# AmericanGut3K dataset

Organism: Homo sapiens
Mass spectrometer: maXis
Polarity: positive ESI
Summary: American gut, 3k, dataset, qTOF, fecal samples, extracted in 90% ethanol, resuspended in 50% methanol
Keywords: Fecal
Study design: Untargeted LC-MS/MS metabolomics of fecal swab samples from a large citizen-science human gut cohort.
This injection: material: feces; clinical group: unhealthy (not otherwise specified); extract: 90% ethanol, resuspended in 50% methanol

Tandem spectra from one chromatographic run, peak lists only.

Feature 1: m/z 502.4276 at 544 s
98.057:127
116.067:189
175.145:86
224.083:86
437.382:191
458.390:81
459.395:98
483.447:83
484.427:83
502.424:999

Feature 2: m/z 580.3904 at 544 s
81.032:258
99.080:161
117.092:527
175.133:223
255.232:233
280.265:211
282.280:195
331.226:180
564.534:211
580.389:999

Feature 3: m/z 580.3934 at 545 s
81.032:158
89.060:136
117.090:597
175.136:165
186.130:138
227.205:227
255.240:207
282.280:136
310.307:205
580.389:999

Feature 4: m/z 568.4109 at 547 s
281.298:196
282.280:697
283.284:256
299.306:184
309.328:140
310.312:999
311.317:301
327.338:160
565.568:922
566.570:473

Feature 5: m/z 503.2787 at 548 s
116.069:161
131.087:139
133.072:107
335.286:94
428.392:107
457.272:164
458.403:120
500.464:104
501.329:135
503.281:999

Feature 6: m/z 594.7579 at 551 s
87.044:306
117.091:999
175.132:461
186.113:165
233.180:504
291.220:168
310.312:484
311.310:256
445.341:155
576.572:195

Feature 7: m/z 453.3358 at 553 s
97.103:44
98.984:111
174.115:46
177.110:34
187.038:391
188.038:41
191.905:47
205.053:45
451.223:69
453.332:999

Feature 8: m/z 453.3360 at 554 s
98.985:123
111.085:74
177.155:53
187.037:382
188.039:79
255.213:53
373.329:61
436.372:51
451.406:74
453.334:999

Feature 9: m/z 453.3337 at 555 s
98.983:106
155.009:54
187.038:999
189.044:75
189.148:58
205.045:58
210.108:83
435.359:83
451.422:69
453.332:582

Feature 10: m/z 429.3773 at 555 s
151.078:115
165.091:535
166.097:72
167.069:200
177.093:91
205.126:88
207.105:78
427.264:85
427.304:267
429.372:999

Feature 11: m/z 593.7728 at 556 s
81.032:182
87.047:200
117.091:327
175.132:999
186.125:339
233.175:390
264.269:236
291.225:291
310.315:348
366.264:227

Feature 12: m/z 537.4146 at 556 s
250.256:55
264.271:51
281.291:59
282.277:254
283.280:103
475.301:47
477.300:47
534.569:68
535.442:63
537.414:999

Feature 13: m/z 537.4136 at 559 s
87.046:71
184.934:51
256.266:120
281.290:79
282.279:442
283.283:122
298.288:51
299.311:88
371.113:114
537.414:999

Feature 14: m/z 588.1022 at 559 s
117.093:999
174.127:208
175.135:522
233.174:483
309.280:241
465.350:236
558.011:483
585.890:224
586.049:932
586.413:292

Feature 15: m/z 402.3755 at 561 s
81.069:83
89.063:118
162.137:106
201.150:109
205.198:93
215.179:122
369.360:93
400.238:131
400.356:109
402.372:999

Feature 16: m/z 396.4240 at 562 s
85.101:100
175.140:80
212.874:80
228.240:60
242.159:65
284.301:73
294.310:65
319.139:70
377.295:88
396.423:999

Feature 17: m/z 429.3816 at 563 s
149.095:153
163.110:220
165.092:999
166.095:164
167.069:187
177.095:261
205.126:137
386.348:117
427.305:385
427.404:112

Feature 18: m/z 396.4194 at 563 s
90.978:43
149.096:28
172.168:28
256.270:53
285.241:36
328.278:33
357.175:31
380.308:46
394.213:66
396.417:999

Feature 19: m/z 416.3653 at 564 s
113.135:68
151.077:847
152.083:164
164.085:101
177.093:117
191.105:292
192.112:132
205.146:82
414.367:103
416.365:999

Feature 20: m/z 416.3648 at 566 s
119.086:100
150.069:203
151.077:708
152.078:58
165.088:43
177.093:135
191.107:102
192.110:57
205.119:51
416.366:999

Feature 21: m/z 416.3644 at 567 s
150.069:236
151.076:987
152.089:79
177.094:189
187.108:81
191.111:73
211.188:79
259.206:73
414.300:183
416.366:999

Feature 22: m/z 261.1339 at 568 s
81.070:799
90.973:999
231.029:639
234.079:879

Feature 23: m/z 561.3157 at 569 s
125.091:126
252.272:149
262.255:195
264.269:465
282.285:433
283.267:144
303.193:152
310.306:327
545.521:167
559.382:999

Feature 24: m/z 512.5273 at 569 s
117.091:208
228.234:140
242.246:157
252.265:417
256.266:425
270.278:412
303.312:255
494.489:999
495.492:361
510.352:238

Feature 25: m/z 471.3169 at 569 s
83.087:764
98.097:735
98.984:822
104.992:999
169.086:588
170.052:764
227.173:852
235.987:646
361.105:881
428.408:676

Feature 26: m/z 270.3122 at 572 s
85.103:999
192.183:309
193.151:509
213.130:327
252.268:400

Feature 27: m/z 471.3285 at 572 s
89.060:66
210.194:57
224.284:68
231.216:83
236.949:61
397.255:54
433.433:78
468.396:87
469.303:87
471.326:999

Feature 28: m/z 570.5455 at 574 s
240.268:54
266.286:132
284.294:119
535.530:105
549.503:59
552.534:592
553.536:243
567.478:60
568.554:64
570.543:999

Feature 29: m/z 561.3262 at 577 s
282.278:153
310.309:273
395.078:81
515.316:177
544.521:118
559.332:81
559.381:796
559.477:83
559.512:96
561.322:999

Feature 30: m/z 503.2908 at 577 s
224.119:50
357.184:37
400.259:81
425.289:60
457.274:139
466.395:52
483.425:44
500.512:42
501.336:170
503.284:999

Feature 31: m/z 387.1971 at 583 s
107.087:53
135.116:35
261.244:37
339.247:63
341.197:80
342.193:63
344.328:37
360.200:40
385.257:249
387.200:999

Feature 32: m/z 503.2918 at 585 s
97.028:428
318.115:449
339.287:530
388.211:510
420.392:449
433.014:755
456.095:449
457.273:999
500.289:530
501.354:938

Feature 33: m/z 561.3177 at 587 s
227.201:76
310.308:92
311.306:46
496.347:51
503.281:49
547.330:44
558.556:69
559.383:837
559.511:113
561.323:999

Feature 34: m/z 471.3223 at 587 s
138.094:87
174.134:78
230.237:120
411.201:84
451.168:75
469.329:147
469.714:51
471.329:999

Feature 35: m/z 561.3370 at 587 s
187.168:56
227.206:59
256.239:61
282.275:93
309.325:59
363.349:59
506.722:63
516.325:61
559.381:999
559.509:112

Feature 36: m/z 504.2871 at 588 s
87.045:285
97.107:336
149.155:252
191.187:260
411.313:260
457.278:739
501.316:453
501.376:999
502.327:369
504.280:672

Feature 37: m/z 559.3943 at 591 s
89.058:660
105.069:528
124.088:848
226.119:585
313.200:679
518.437:490
538.514:698
556.533:999
557.392:848
557.532:886

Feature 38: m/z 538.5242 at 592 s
252.268:207
253.282:135
264.267:999
265.276:215
282.279:479
283.288:167
299.309:122
499.372:121
520.506:535
521.502:196

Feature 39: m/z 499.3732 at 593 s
87.045:139
98.985:93
121.015:87
133.022:334
305.319:93
319.221:90
353.252:96
457.336:263
459.350:142
499.380:999

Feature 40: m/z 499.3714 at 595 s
133.024:180
133.085:93
145.084:74
148.042:78
251.272:78
399.244:158
415.219:87
455.469:81
493.371:93
499.373:999

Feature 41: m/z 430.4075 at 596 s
85.105:63
137.136:98
149.132:79
166.103:75
169.932:63
187.107:73
275.173:63
397.394:65
428.303:123
430.406:999

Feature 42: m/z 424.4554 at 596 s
113.132:452
165.095:490
171.140:999
203.144:415
242.258:434
255.237:434
357.207:754
393.215:471
422.226:584
422.357:622

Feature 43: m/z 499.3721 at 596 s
87.046:116
98.982:89
104.993:68
123.001:71
191.141:66
412.321:66
415.048:83
457.266:73
457.350:144
499.374:999

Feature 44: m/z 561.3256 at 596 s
264.273:235
282.279:195
310.311:141
500.382:85
515.323:103
516.321:82
546.530:370
559.379:870
559.518:204
561.324:999

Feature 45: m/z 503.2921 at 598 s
171.066:426
282.052:344
399.242:704
457.269:999
457.343:442
465.871:524
478.322:770
486.501:524
490.736:360
501.513:491

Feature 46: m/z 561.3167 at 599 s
223.251:72
264.272:129
265.276:76
281.246:57
310.321:63
435.216:61
515.314:156
559.329:137
559.382:999
559.522:186

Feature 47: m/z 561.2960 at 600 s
264.270:78
280.275:55
311.134:75
515.314:60
519.265:60
546.521:135
559.330:101
559.385:999
559.470:102
559.520:290

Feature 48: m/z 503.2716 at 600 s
253.225:692
292.294:615
399.242:999
400.232:749
412.322:576
418.948:576
437.192:538
437.979:557
457.287:596
501.381:826

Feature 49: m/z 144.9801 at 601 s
121.966:999
123.960:41
131.962:309
144.983:419

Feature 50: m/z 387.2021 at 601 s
220.965:76
314.094:51
327.212:51
341.191:139
343.201:49
371.229:113
374.116:61
385.257:285
387.197:999

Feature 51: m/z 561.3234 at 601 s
195.041:52
252.270:82
282.766:67
515.317:63
546.551:75
558.425:63
559.382:996
559.514:234
559.579:54
561.322:999

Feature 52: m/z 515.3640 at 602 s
89.061:717
256.095:922
283.267:871
469.299:666
469.337:768
470.315:743
512.308:717
512.454:845
512.504:999
513.373:922

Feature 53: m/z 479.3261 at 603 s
87.045:82
90.977:51
98.989:156
219.212:37
242.283:41
284.279:35
308.901:98
311.140:35
315.018:64
479.331:999

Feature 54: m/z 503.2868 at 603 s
118.095:74
411.279:72
457.275:81
458.136:72
458.283:74
500.435:65
501.158:58
501.266:65
501.306:101
503.280:999

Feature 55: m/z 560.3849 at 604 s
87.052:566
124.081:349
140.070:313
276.273:313
277.009:373
309.101:313
391.173:445
457.285:337
541.394:421
560.386:999

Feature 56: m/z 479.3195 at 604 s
98.982:999
124.938:307
165.092:189
272.975:137
297.073:202
311.142:372
311.295:202
459.263:137
459.301:255
465.376:196

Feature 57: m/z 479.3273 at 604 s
98.984:67
124.939:69
190.900:74
257.127:93
267.166:50
272.968:57
311.292:62
392.334:53
421.174:60
479.325:999

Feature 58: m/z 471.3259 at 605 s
105.069:40
348.225:38
364.976:35
376.178:38
428.958:24
455.294:77
464.955:24
468.479:27
469.310:34
471.328:999

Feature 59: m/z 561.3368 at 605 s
127.956:47
165.091:44
282.284:136
406.006:54
473.285:47
515.300:52
516.331:157
527.381:41
559.385:999
559.523:301

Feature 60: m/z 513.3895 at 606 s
147.039:227
175.132:76
216.104:90
233.175:79
282.284:95
293.142:87
301.282:107
406.915:95
471.326:109
513.391:999
